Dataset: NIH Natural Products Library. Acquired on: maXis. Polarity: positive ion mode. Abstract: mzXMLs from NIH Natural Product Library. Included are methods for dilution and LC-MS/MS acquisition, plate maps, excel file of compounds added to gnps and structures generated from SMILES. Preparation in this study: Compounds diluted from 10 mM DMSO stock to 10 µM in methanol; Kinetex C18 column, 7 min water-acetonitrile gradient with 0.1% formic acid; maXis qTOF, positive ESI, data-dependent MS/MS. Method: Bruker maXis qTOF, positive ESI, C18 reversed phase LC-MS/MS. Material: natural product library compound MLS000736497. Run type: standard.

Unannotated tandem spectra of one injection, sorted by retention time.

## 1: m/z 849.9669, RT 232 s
intense (30-100%): 156.9443,197.1412,205.0825,284.0966,346.9810,440.9831,499.2541,547.4263,563.9582,572.3062,574.6605,589.1000,616.7264,675.9886,694.0980,787.7094,807.9957,810.0031

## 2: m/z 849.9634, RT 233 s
intense (30-100%): 175.0366,356.9043,400.0591,471.9576,506.3091,584.8862,587.0636,662.7506,807.9979,808.3129,808.9936,847.6677 | moderate (10-30%): 219.9839,258.1196,325.8567,464.9154,468.3932,668.2335

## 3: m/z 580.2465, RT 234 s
intense (30-100%): 186.1118,187.1141 | moderate (10-30%): 188.1156,213.0811,229.0720,244.0918,267.0818,282.1112,297.1095,321.1348,324.1288,348.1425,350.1421,379.1612,394.1854,395.1971,396.1963,421.2145

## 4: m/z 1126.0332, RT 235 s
intense (30-100%): 205.1322 | moderate (10-30%): 209.1120,259.0925,447.8342,469.7986,500.9366,518.0098,552.6914,580.2847,628.9344,774.6887,844.7677,847.7897,880.0060,943.9345,944.0002,1020.2559,1111.9385

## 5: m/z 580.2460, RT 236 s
intense (30-100%): 186.1121 | moderate (10-30%): 267.0887,336.1259,396.1976,440.2205 | faint (0-10%): 125.9591,187.1175,244.0971,260.0833,265.0785,280.0949,324.1297,395.1951,424.4788,439.2132,439.2753,469.4493,552.2846

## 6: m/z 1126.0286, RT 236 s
intense (30-100%): 135.0006,189.9323,205.1297,206.1299,209.1207,407.1960,490.9342,769.2977,831.3389,849.9758,852.6991,898.7126 | moderate (10-30%): 178.1228,205.0541,327.2306,753.0788,788.2350,951.3228

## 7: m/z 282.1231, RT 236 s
intense (30-100%): 149.1358,156.9768,192.0280,195.0401,205.1291,260.0513,265.1077 | moderate (10-30%): 136.9173,196.1060,223.1417,241.0380,250.9823,264.1397,266.1097,267.1221,279.0543 | faint (0-10%): 133.9840

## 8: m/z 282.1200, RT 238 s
intense (30-100%): 100.0706,119.0869,158.9352,164.0715,178.1206,180.9198,198.8943,205.1324,264.1429,266.1157,267.1237 | moderate (10-30%): 102.0612,123.0811,156.9444,264.1138 | faint (0-10%): 196.0140

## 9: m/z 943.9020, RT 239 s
intense (30-100%): 149.0921,161.0194,205.1368,232.9655,234.8099,360.0168,395.4828,430.2509,458.9661,485.7099,498.9967,557.1405,585.8833,604.8104,656.9898,728.9887,741.1826,747.1978

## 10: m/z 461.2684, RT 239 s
intense (30-100%): 102.8590,112.0764,116.9123,156.1128,201.1686,217.0833,239.0925,245.1057,263.1187,267.0262,281.1494,283.2187,296.2458,337.9623,348.2429,349.2509,387.2158 | moderate (10-30%): 312.3804

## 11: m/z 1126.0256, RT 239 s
intense (30-100%): 205.1302 | moderate (10-30%): 178.1185,203.0529,205.0656,206.0099,206.1328,207.0338,454.2205,494.1938,568.6657,606.9853,679.1016,712.7245,876.7271,919.0571,981.6187,1009.3775,1014.0300

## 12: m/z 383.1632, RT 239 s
intense (30-100%): 156.1376,183.1491,184.1511,205.1305 | moderate (10-30%): 130.0591,137.1107,143.0887,157.1375,175.0947,178.1467,185.1766,189.0092,199.9173,200.0749,206.8849,212.1012,213.0936,342.2452

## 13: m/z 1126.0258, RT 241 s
intense (30-100%): 178.1205,205.1295 | moderate (10-30%): 104.9932,135.0006,158.9779,170.1449,206.1304,292.1974,412.0697,561.6921,569.8575,583.1216,594.9354,717.9567,775.5755,782.8806,876.6682,897.9016

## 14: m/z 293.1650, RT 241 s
intense (30-100%): 109.0820,116.9316,142.1285,152.0935,160.0086,160.1393,194.0815,198.1234,202.1238,208.0315,212.0961,229.0697,248.1121,262.0481 | moderate (10-30%): 159.0532,172.0716,230.1056,232.1098

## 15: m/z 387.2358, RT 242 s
intense (30-100%): 205.1304 | moderate (10-30%): 178.1197,206.1315 | faint (0-10%): 106.8612,116.8951,154.0930,174.9525,179.1229,179.1469,185.1523,190.0339,196.1265,201.1969,218.0109,223.0526,241.1154,262.0481,289.1608

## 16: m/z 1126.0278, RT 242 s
intense (30-100%): 205.1293 | moderate (10-30%): 132.9850,135.0030,159.9958,205.0115,205.0343,206.1314,208.9424,330.1532,398.1988,400.9038,577.2115,581.9690,613.2775,739.3581,766.1385,770.7725,949.6115

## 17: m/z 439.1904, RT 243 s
intense (30-100%): 217.0972,288.1691 | moderate (10-30%): 160.0758,174.0888,189.1014,235.1058,289.1729 | faint (0-10%): 146.0611,158.0558,161.0836,190.1057,191.1184,199.0859,214.7820,218.1003,236.1057,237.1027,300.8986

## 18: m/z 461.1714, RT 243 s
intense (30-100%): 177.1018,179.9683,186.9031,190.0834,199.1051,211.0390,213.0037,213.0976,214.0681,214.1001,221.1368,243.9824,271.1002,283.0782,287.9101,289.2049,304.1210,447.6873

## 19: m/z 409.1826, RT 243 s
intense (30-100%): 122.1007,161.0902,189.1571,191.1183,207.9799,217.1008,234.1279,235.1106,237.0721,246.1181,256.0809,288.1341,331.2028,341.1602,346.2332 | moderate (10-30%): 123.0768,266.0938,365.1783

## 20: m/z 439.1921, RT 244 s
intense (30-100%): 217.0969,288.1706 | moderate (10-30%): 160.0754,189.1017,218.1004,235.1073,289.1737 | faint (0-10%): 122.0606,146.0595,148.0751,158.0581,161.0792,172.0755,174.0909,175.0942,190.1019,191.1178,236.1103

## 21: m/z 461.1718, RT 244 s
intense (30-100%): 213.0995 | moderate (10-30%): 214.0962,400.3381 | faint (0-10%): 107.0011,128.8884,150.1852,178.0246,206.0814,232.9595,257.0977,293.8087,323.1503,338.2514,362.1269,390.1309,396.1919,399.2479,458.6891

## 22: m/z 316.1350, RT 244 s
intense (30-100%): 109.0529,130.9982,131.0711,140.9117,149.0606,160.0759,173.0703,179.0563,189.1050,193.9301,217.0982,313.1935 | moderate (10-30%): 132.0435,162.0742,190.0970,216.9749,225.0424,235.1119

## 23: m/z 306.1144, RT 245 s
intense (30-100%): 119.0595,121.0233,121.0746,147.0563,175.0578 | moderate (10-30%): 132.0069,132.9666,153.9521,162.9469,205.1254,260.1380 | faint (0-10%): 175.1131

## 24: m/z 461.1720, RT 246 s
intense (30-100%): 213.0982 | moderate (10-30%): 214.1000,271.1010 | faint (0-10%): 109.9066,138.1285,151.1109,161.0067,247.1412,299.8946,310.0808,310.1509,325.1387,334.6703,383.1888,409.9433,449.1787,458.7034,458.7122

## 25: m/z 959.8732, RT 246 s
intense (30-100%): 311.0382,387.8660,407.9553,442.4808,450.1536,452.1953,461.2119,462.2158,463.2736,495.1941,523.1665,656.1890,691.1288,692.7982,717.0343,817.0500,916.4163,958.0066

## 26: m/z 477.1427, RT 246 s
intense (30-100%): 203.0528,232.9321,262.0351,288.1700,339.2219,352.8593,365.8361,386.1903,400.2305,407.7021,411.2741,413.2864,415.8716,447.1649,475.2233

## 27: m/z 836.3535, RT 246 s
intense (30-100%): 461.2156 | moderate (10-30%): 213.1017,398.1987,462.2150 | faint (0-10%): 193.8773,338.0720,356.1566,356.6563,372.9041,399.2021,429.6896,432.3793,456.3265,463.2157,505.2173,586.7457,672.6498,689.1109

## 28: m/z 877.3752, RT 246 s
intense (30-100%): 288.1687,316.1642 | moderate (10-30%): 191.1224,289.1673,317.1661,439.2274,461.2184 | faint (0-10%): 132.0480,157.9757,213.0965,218.0931,287.9538,288.0213,290.1747,410.9311,462.2148,463.2222,601.0817

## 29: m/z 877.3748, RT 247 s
intense (30-100%): 288.1707 | moderate (10-30%): 289.1721,316.1667,439.2326,461.2166 | faint (0-10%): 125.8943,146.0581,185.9546,191.1273,192.1129,205.0456,217.0928,290.1700,317.1673,341.0938,427.2756,440.2384,462.2171

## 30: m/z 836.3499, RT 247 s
intense (30-100%): 461.2154 | moderate (10-30%): 398.2059,462.2198 | faint (0-10%): 108.9428,202.0134,213.0996,214.0970,235.0600,257.1047,356.1594,399.2068,399.2716,469.2036,477.1776,540.1732,543.9611,615.8723,650.0656

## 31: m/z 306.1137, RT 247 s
intense (30-100%): 119.0605,121.0745,147.0545,175.0480 | moderate (10-30%): 135.0099,136.1221,136.9848,137.0081,141.0014,148.0563,154.0114,191.0805,215.1174,222.8891,237.0872,248.0932,260.1496,290.0852

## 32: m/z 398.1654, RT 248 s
intense (30-100%): 213.1005,257.0914,310.9084,356.1640,357.1602 | moderate (10-30%): 170.1556,175.0156,194.9567,213.1284,214.1057,279.0876,288.1801,295.1883,320.3516,321.7851,354.0716,358.1619,396.1945

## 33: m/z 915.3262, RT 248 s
intense (30-100%): 461.2147,477.1865,478.2008 | moderate (10-30%): 213.0994,229.9198,388.0620,398.1946,418.4730,475.2183,479.1892,540.1732,541.1727,565.9543,657.9745,677.9662,713.7023,789.9657,790.0108

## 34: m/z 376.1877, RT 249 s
intense (30-100%): 146.0602,160.0753,217.0948,288.1687 | moderate (10-30%): 148.0750,159.0709,189.1016,191.1172,218.0980,235.1062,289.1687 | faint (0-10%): 98.0594,134.0630,149.0800,161.0804,172.0750,174.0903,334.1888

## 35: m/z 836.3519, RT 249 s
intense (30-100%): 461.2137,462.2180 | moderate (10-30%): 356.1553,398.2041,399.2037,463.2196 | faint (0-10%): 128.9833,213.0995,215.1060,243.2740,257.0889,261.7292,305.2776,375.7033,400.1987,417.4153,449.0903,461.0448

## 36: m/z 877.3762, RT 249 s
intense (30-100%): 288.1700,316.1653 | moderate (10-30%): 289.1731,439.2326 | faint (0-10%): 99.9353,158.0633,185.7864,191.1192,217.0971,218.1029,228.9914,235.1033,254.0308,260.9668,317.1685,440.2381,461.2179,462.2235

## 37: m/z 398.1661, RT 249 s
intense (30-100%): 213.0979,257.0882,356.1555 | moderate (10-30%): 121.0167,129.0918,154.9588,174.9841,178.0219,189.1192,210.9493,212.9687,233.0324,258.0860,282.1145,352.3474,355.8301,380.1447,395.1824

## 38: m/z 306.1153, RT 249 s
intense (30-100%): 119.0612,147.0549,175.0506 | moderate (10-30%): 95.0673,102.0150,121.0786,122.0786,142.0574 | faint (0-10%): 100.1105,104.9137,130.0410,133.0722,146.9952,148.0559,149.0678,155.0009,191.1218,204.0718

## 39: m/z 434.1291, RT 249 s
intense (30-100%): 160.0737,217.0948,235.1142,281.0804,288.1729,366.1307 | moderate (10-30%): 134.0589,227.0718,231.0615,251.0874,292.0953,295.0927,308.0851,309.0759,310.0809,344.0590,367.1370,370.6633

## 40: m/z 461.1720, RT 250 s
intense (30-100%): 213.0977 | moderate (10-30%): 214.1020,271.1032,310.1520,458.7033 | faint (0-10%): 119.0653,156.9819,159.0883,160.0738,188.0678,217.1010,248.0965,311.1647,334.1428,382.6784,383.6761,384.6629,457.6754

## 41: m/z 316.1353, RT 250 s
intense (30-100%): 133.0516,146.0605,155.0777,160.0782,174.0899,189.1021,217.0949,289.1743 | moderate (10-30%): 145.0522,148.0782,157.0143,159.0658,161.0723,172.0977,175.0947,235.1089,258.7565,314.2475

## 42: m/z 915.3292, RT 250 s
intense (30-100%): 461.2144,477.1884,478.1945,479.1888 | moderate (10-30%): 354.8361,420.0665,454.9207,462.2227,475.2260,557.9113,565.3393,574.9999,609.9111,655.9905,677.9612,716.1982,790.0016,828.2665

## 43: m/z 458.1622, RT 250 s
intense (30-100%): 213.0980 | moderate (10-30%): 112.1146,133.0493,182.0781,214.1020,239.0956,248.0911,383.1734,399.8565 | faint (0-10%): 147.0604,158.9227,188.0966,244.7351,257.1011,288.1262,334.1431,335.1512,451.1889

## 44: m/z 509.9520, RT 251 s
intense (30-100%): 121.0759,135.0840,137.8995,147.0557,157.0842,158.0614,160.0966,175.0342,191.1082,192.0761,198.1263,232.0887,259.1953,260.1464,288.1635,328.0450,375.2139,389.0784

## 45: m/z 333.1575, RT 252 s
intense (30-100%): 119.0626,121.0767,147.0563,260.1374 | moderate (10-30%): 102.9862,148.0613,150.0902,157.1343,168.9430,172.9212,176.0493,185.1307,192.0718,204.0758,232.1463,239.0680,257.0595,289.0695

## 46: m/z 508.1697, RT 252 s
intense (30-100%): 104.9619,107.9543,121.0815,132.0824,143.1149,144.0760,147.0541,158.0671,175.0494,184.0762,187.9136,188.0677,205.0999,206.0701,260.1424,319.9353,325.2682 | moderate (10-30%): 243.2897

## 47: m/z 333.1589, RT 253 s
intense (30-100%): 135.1164,147.0552,148.0599,192.0731,260.1405 | moderate (10-30%): 95.0877,107.9647,119.0654,121.0817,175.0486,176.0441,183.0516,198.0899,204.0695,239.9489,251.1560,265.0691,325.2432

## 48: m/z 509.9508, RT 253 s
intense (30-100%): 121.0770,133.9853,147.0528,158.0660,175.0494,260.1315,437.6553 | moderate (10-30%): 105.1320,119.0654,146.0567,159.0608,174.7868,192.0762,296.9076,298.1564,314.9678,353.0018,383.1463

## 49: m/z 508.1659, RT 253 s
intense (30-100%): 129.0542,130.0647,137.0665,144.0832,147.0533,158.0618,159.1989,175.0500,186.0634,188.0652,190.0779,205.1006,260.1443,262.1482,313.9126,323.2400,333.0779,428.2763

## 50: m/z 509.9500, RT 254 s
intense (30-100%): 107.9667,109.1008,121.0803,130.0641,146.0606,147.0532,153.0621,158.0573,175.0526,175.0847,183.1054,189.0805,192.0770,221.0894,231.0711,254.9865,260.1332,298.1638

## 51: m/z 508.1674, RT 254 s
intense (30-100%): 95.0722,138.0281,142.0930,144.0807,147.0531,159.0943,175.0497,175.0844,185.0792,188.0662,221.0954,231.0953,233.0963,247.0507,256.1446,260.1373,261.1663,304.1349

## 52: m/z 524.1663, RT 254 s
intense (30-100%): 111.0488,112.9273,119.0632,147.0583,148.0589,148.9197,171.9177,175.0512,192.0754,193.0581,204.0837,260.1392,260.1830,303.1431,339.9777,386.4723,395.4767,466.8532

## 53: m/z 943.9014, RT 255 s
intense (30-100%): 283.9732,306.7433,321.0966,405.0665,461.2115,531.0451,534.1589,538.8099,589.0235,596.0671,612.7552,624.7993,734.7009,743.9105,751.9927,786.5266,883.1265,895.1429

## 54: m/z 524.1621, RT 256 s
intense (30-100%): 97.0362,124.0811,146.0619,147.0565,148.0394,175.0499,192.0766,260.1410,424.4708 | moderate (10-30%): 119.0762,148.0600,157.0941,160.0814,171.0082,234.0452,240.9177,453.9492,522.3056

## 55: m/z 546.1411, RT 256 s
intense (30-100%): 115.9600,149.0557,175.9885,213.1227,241.0690,242.0471,259.0724,260.0698,270.0526,274.1165,287.0631,327.1407,328.1205,348.8486,391.1182,485.1970,519.1974,544.3535

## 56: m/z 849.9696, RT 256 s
intense (30-100%): 807.9980 | moderate (10-30%): 246.9818,249.7386,290.9164,295.0585,297.9816,311.1612,438.8924,453.9788,655.9446,675.9836,680.0512,693.9992,697.6844,700.9156,743.2810,809.0085,838.8672

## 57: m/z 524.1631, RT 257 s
intense (30-100%): 147.0533,175.0451,260.1401 | moderate (10-30%): 119.0634,121.0759,128.0562,148.0386,149.0752,169.2043,174.0509,261.1434,303.1673,324.0977,337.0411,363.9243,367.1622,454.9250,522.2856

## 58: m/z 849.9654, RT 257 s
intense (30-100%): 175.9886,187.0663,211.0361,274.1495,365.0983,413.7723,467.2231,530.2063,604.0278,633.8205,654.3556,654.9462,660.7191,676.0043,729.9081,806.0071,808.0049,808.1102

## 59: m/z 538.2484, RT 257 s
intense (30-100%): 112.1272,217.0985,255.0882,267.0068,288.1673,317.1691 | moderate (10-30%): 150.9667,191.1109,217.8024,225.9929,282.2718,300.9468,349.1609,370.1464,372.8468,407.2966,434.9289,496.1204

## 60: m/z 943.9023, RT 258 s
intense (30-100%): 135.0076,159.8801,166.0481,172.0351,220.9297,264.0299,271.2215,290.1465,303.0045,392.1418,406.1087,424.9590,452.9619,498.4948,509.0539,569.1644,578.9246,838.2566

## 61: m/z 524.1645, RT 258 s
intense (30-100%): 146.0593,147.0554,175.0476,202.0495,260.1385 | moderate (10-30%): 132.0458,149.0703,166.0532,168.9740,174.0509,175.0684,194.8485,224.0406,236.0864,261.1534,319.1490,404.4861,405.9644

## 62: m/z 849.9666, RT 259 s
intense (30-100%): 187.0663,246.9131,325.9720,362.1308,465.8905,675.9629,808.0033,809.0093 | moderate (10-30%): 328.9611,349.9907,369.0522,389.9856,412.7974,420.7971,477.2209,497.7663,648.8996,655.9857

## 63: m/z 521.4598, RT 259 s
intense (30-100%): 121.0803,146.0636,147.0571,148.0396,175.0475,191.0696,192.0772,202.0494,220.0594,249.8928,260.1379,262.1448,342.9269,368.8840 | moderate (10-30%): 200.8640,206.8993,310.1686,349.9498

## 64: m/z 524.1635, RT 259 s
intense (30-100%): 119.0591,121.0753,146.0603,147.0553,175.0517,260.1375 | moderate (10-30%): 148.0419,153.0079,174.0535,176.0534,185.0684,188.0366,189.0723,192.0695,220.0632,261.1363,324.0849,454.9348

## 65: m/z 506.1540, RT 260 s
intense (30-100%): 175.0869,186.0769,188.0708,204.0638,231.8583,261.1437,410.8669 | moderate (10-30%): 121.0803,122.0743,130.0660,131.0734,146.0596,157.0767,174.0955,192.0741,229.0939,238.9972,312.1064

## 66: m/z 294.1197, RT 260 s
intense (30-100%): 191.0843,219.0788,249.0920 | moderate (10-30%): 103.9904,146.0799,176.0810,178.0792,192.0877,193.0998,200.0614,201.0725,202.0778,205.0628,219.0095,220.0842,229.0710,247.0757,250.0913

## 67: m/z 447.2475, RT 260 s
intense (30-100%): 182.0916,193.0471,207.1857,240.1585,248.0433,251.9229,299.2438,307.0049,310.9191,313.1937,331.1376,354.0381,369.8862,372.3974,379.2065,442.0041,445.0348,445.2531

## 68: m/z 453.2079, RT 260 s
intense (30-100%): 134.0590,146.0590,160.0739,173.0839,189.1002,190.0285,341.2484 | moderate (10-30%): 148.0758,174.0876,175.0553,209.0317,217.1003,229.0969,232.1223,298.1117,303.1859,325.0780,365.8402

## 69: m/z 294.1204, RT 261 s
intense (30-100%): 191.0850,219.0803,249.0929 | moderate (10-30%): 98.0623,102.9176,129.0671,145.0619,158.9354,160.1268,189.0690,190.0758,192.0880,201.0732,202.0764,203.0832,220.0836,221.0955,250.0952

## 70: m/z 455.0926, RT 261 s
intense (30-100%): 146.0592,147.0644,189.1024,191.1185 | moderate (10-30%): 128.0157,160.0771,173.0824,190.0724,190.1067,217.0964,232.1221,239.0250,379.8579 | faint (0-10%): 122.0639,148.0730,190.8305,260.7516,412.1024

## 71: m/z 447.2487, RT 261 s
intense (30-100%): 121.0847,136.0694,178.0885,209.1094,219.0172,263.1480,286.1637,311.1544,323.1148,344.2698,347.7049,386.1947,415.8315 | moderate (10-30%): 164.9140,194.2490,356.7432,444.3000

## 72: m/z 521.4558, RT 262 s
intense (30-100%): 133.0838,146.0645,147.0520,148.0420,149.0680,175.9913,237.0844,260.1367 | moderate (10-30%): 150.9668,174.9079,190.9209,192.0695,208.7930,217.1278,351.1087,431.2798,432.7275,442.1842

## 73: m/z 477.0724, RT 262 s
intense (30-100%): 119.0567,160.0764,168.0363,189.1106,211.0839,213.0993,246.1233,254.1028,288.1738,320.3947,323.1255,324.1100,475.1067 | moderate (10-30%): 170.0571,177.9796,217.0982,244.0384,304.0447

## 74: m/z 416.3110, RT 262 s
intense (30-100%): 98.0964,271.2077,327.1877,398.3434 | moderate (10-30%): 130.0661,143.0888,147.1136,159.1211,159.8474,160.1016,186.1367,199.1440,238.1151,254.1991,260.1285,367.9101,397.2584,399.3451
